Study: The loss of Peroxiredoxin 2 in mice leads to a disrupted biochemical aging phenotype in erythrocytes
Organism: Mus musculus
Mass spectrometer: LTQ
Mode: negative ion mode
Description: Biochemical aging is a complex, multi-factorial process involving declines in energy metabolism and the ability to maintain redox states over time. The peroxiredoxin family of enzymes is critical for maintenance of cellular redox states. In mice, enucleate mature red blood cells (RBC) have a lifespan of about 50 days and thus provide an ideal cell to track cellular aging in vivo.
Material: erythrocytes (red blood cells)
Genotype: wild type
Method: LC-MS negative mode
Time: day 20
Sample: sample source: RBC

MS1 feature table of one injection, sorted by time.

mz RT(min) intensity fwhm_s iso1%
459.7 4.22 1.4e3 4 -
348.3 4.22 1.3e3 5 -
341.0 4.23 2.1e3 6 -
568.1 4.23 1.7e3 4 -
414.6 4.23 1.4e3 8 -
526.5 4.23 1.3e3 8 -
197.1 4.23 5.9e3 3 -
287.0 4.23 2.2e3 2 -
484.6 4.23 1.9e3 5 -
544.9 4.23 1.7e3 2 -
370.3 4.23 1.7e3 7 -
559.1 4.23 1.7e3 2 -
575.8 4.23 1.4e3 3 -
586.3 4.23 1.3e3 2 -
362.7 4.24 1.9e3 5 -
389.4 4.24 1.5e3 5 -
421.7 4.24 1.5e3 3 -
726.4 4.24 1.5e3 2 -
430.7 4.24 1.4e3 4 -
268.3 4.24 1.3e3 10 -
372.8 4.25 3.9e3 42 -
326.3 4.25 1.8e3 2 -
436.8 4.25 1.7e3 12 -
381.4 4.25 1.3e3 6 -
337.0 4.26 2.3e3 6 33
413.3 4.26 1.7e3 7 -
428.8 4.26 1.6e3 9 -
374.4 4.26 1.4e3 5 -
482.3 4.26 1.4e3 3 -
531.6 4.26 1.4e3 4 -
395.4 4.26 1.4e3 5 -
377.0 4.26 1.3e3 9 -
686.0 4.26 1.3e3 5 -
476.7 4.26 2.0e3 3 -
353.4 4.26 2.0e3 3 -
344.3 4.26 1.6e3 4 -
623.1 4.26 1.5e3 5 -
342.9 4.27 2.4e3 13 -
371.2 4.27 2.2e3 4 -
409.4 4.27 2.1e3 6 -
